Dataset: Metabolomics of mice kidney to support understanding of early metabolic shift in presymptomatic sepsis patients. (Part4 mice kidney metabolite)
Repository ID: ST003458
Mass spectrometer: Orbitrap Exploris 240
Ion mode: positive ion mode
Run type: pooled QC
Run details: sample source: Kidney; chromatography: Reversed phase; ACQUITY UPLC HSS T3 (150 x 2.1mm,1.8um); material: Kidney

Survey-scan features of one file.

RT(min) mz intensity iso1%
1.40 279.191 5.2e5 -
1.40 275.135 3.7e5 -
1.40 73.969 3.7e5 -
1.40 173.092 2.7e5 -
1.41 85.028 1.2e6 -
1.42 188.176 1.3e6 -
1.42 69.045 6.8e5 -
1.42 248.124 5.9e5 -
1.42 129.066 2.5e5 -
1.43 173.042 2.0e6 -
1.43 247.042 6.5e5 -
1.43 235.092 4.7e5 -
1.43 307.161 2.7e5 -
1.45 114.091 1.1e6 -
1.46 304.162 1.4e6 -
1.46 117.959 1.2e6 -
1.47 337.161 1.7e6 -
1.47 204.087 1.1e6 10
1.47 161.092 9.9e5 -
1.47 162.076 7.0e5 -
1.47 222.097 6.7e5 8
1.47 186.076 4.7e5 10
1.47 205.082 4.1e5 -
1.47 221.113 4.0e5 -
1.47 445.138 3.4e5 -
1.47 260.053 2.8e5 -
1.47 144.065 2.6e5 -
1.48 514.172 1.4e6 -
1.48 215.995 1.2e6 -
1.48 285.053 9.1e5 -
1.48 138.052 7.1e5 -
1.48 399.108 7.0e5 -
1.48 231.134 5.4e5 -
1.49 244.079 9.7e5 11
1.50 150.076 5.8e5 -
1.50 120.066 3.9e5 -
1.50 133.050 2.6e5 -
1.50 218.114 2.5e5 -
1.52 168.087 1.2e6 -
1.52 89.964 4.7e5 -
1.52 132.066 2.7e5 -
1.53 176.128 1.7e6 9
1.53 294.118 2.4e5 -
1.54 192.123 4.9e5 -
1.54 273.119 4.1e5 -
1.55 117.959 1.4e6 -
1.55 227.125 5.5e5 -
1.55 147.076 4.0e5 -
1.55 289.047 3.8e5 -
1.55 115.063 3.3e5 -
1.55 345.078 2.5e5 -
1.56 143.082 1.6e6 -
1.56 201.087 1.1e6 9
1.56 133.074 1.1e6 5
1.56 191.103 1.1e6 -
1.56 249.108 7.5e5 -
1.56 244.166 7.1e5 -
1.56 263.087 6.7e5 -
1.56 347.229 5.5e5 -
1.56 130.086 5.4e5 -
1.56 100.076 5.1e5 -
1.56 148.060 5.1e5 -
1.56 188.128 4.9e5 -
1.56 162.956 4.4e5 -
1.56 204.123 4.1e5 -
1.56 296.134 3.5e5 -
1.56 276.119 3.4e5 -
1.56 186.113 3.0e5 -
1.56 232.118 2.9e5 -
1.56 305.146 2.5e5 -
1.56 218.114 2.5e5 -
1.56 157.061 2.5e5 -
1.58 116.071 2.0e6 -
1.58 255.145 1.5e6 12
1.58 244.129 3.4e5 -
1.58 210.061 3.3e5 -
1.58 292.103 3.1e5 -
1.58 260.197 2.8e5 -
1.59 102.091 1.1e6 5
1.59 152.071 1.0e6 7
1.61 90.055 7.6e5 -
1.61 225.123 5.7e5 14
1.62 361.165 5.9e5 18
1.63 277.103 6.7e5 -
1.63 171.076 6.5e5 -
1.63 259.093 5.5e5 15
1.63 247.140 4.4e5 -
1.63 260.124 4.0e5 -
1.63 521.106 3.1e5 18
1.64 117.959 1.2e6 -
1.64 246.091 2.4e5 11
1.65 161.092 1.9e6 8
1.65 144.066 1.5e6 7
1.66 148.133 5.8e5 10
1.66 217.118 5.4e5 9
1.66 175.108 4.8e5 8
1.68 217.068 4.6e5 7
1.68 236.113 3.1e5 12
1.68 163.060 2.7e5 -
1.68 288.228 2.6e5 13
1.70 188.115 3.8e5 18
1.70 303.166 3.6e5 -
1.70 375.224 2.7e5 14
1.73 74.096 1.8e6 5
1.73 189.123 4.5e5 9
1.74 248.113 7.4e5 10
1.74 89.964 5.2e5 -
1.74 95.060 3.5e5 -
1.74 190.144 2.8e5 -
1.76 117.959 1.4e6 -
1.76 204.147 4.1e5 -
1.76 73.969 3.2e5 -
1.76 302.067 2.5e5 -
1.77 281.107 2.0e6 12
1.77 176.139 1.1e6 8
1.77 89.964 5.2e5 -
1.77 69.045 5.2e5 -
1.77 198.087 4.7e5 7
1.77 117.066 4.4e5 -
1.77 144.048 3.6e5 -
1.79 187.108 1.8e6 9
1.79 232.129 9.1e5 11
1.79 171.076 4.1e5 8
1.79 317.193 2.5e5 -
1.80 173.092 3.3e5 -
1.80 72.079 3.1e5 -
1.81 229.118 1.7e6 10
1.81 278.117 6.8e5 10
1.81 375.710 6.4e5 36
1.82 229.129 2.0e6 10
1.82 399.145 1.0e6 17
1.82 324.059 5.0e5 25
1.82 269.113 2.8e5 -
1.83 253.129 2.1e6 10
1.83 218.011 9.4e5 -
1.83 289.085 9.0e5 -
1.83 255.098 8.9e5 11
1.83 406.163 8.3e5 -
1.83 405.156 5.7e5 -
1.83 693.233 3.4e5 -
1.83 235.119 2.9e5 -
1.83 522.235 2.8e5 -
1.83 577.162 2.7e5 36
1.84 116.107 1.9e6 7
1.84 160.133 1.4e6 9
1.84 176.164 9.3e5 -
1.86 278.153 1.6e6 12
1.86 177.087 1.3e6 -
1.86 123.055 6.0e5 6
1.86 311.127 2.7e5 -
1.88 144.048 1.6e6 -
1.88 80.049 1.2e6 5
1.88 104.071 7.4e5 -
1.88 287.117 3.1e5 -
1.88 73.969 2.9e5 -
1.89 222.113 1.1e6 13
1.89 358.113 8.3e5 18
1.89 256.275 5.9e5 15
1.89 289.187 3.7e5 -
1.89 255.145 3.2e5 -
1.89 140.143 3.0e5 -
1.89 167.091 3.0e5 -
1.89 173.165 2.6e5 -
1.89 132.958 2.6e5 -
1.90 261.145 1.0e6 12
1.90 245.113 4.7e5 -
1.90 207.098 3.9e5 -
1.91 246.156 1.4e6 9
1.91 134.081 1.3e6 -
1.91 174.087 3.5e5 -
1.91 74.060 3.2e5 -
1.92 131.118 6.8e5 -
1.92 118.123 5.5e5 -
1.92 114.091 3.7e5 -
1.92 185.128 2.8e5 21
1.92 241.130 2.6e5 -
1.94 84.044 1.5e6 5
1.94 145.050 8.4e5 6
1.95 289.187 6.1e5 11
1.95 72.081 5.4e5 -
1.95 75.026 2.8e5 -
1.96 246.181 1.1e6 11
1.96 173.092 6.1e5 8
1.96 76.039 2.6e5 -
1.96 73.969 2.5e5 -
1.96 335.135 2.4e5 -
1.97 212.113 7.8e5 8
1.98 217.068 1.2e6 8
1.98 276.167 1.0e6 11
2.01 146.027 1.2e6 6
2.01 272.172 7.5e5 12
2.02 117.959 1.2e6 -
2.02 259.092 6.0e5 11
2.02 130.086 4.7e5 -
2.03 360.142 3.7e5 13
2.07 262.176 4.4e5 13
2.07 189.087 2.5e5 -
2.08 144.065 1.8e6 7
2.08 102.055 2.5e5 -
2.10 232.165 1.4e6 10
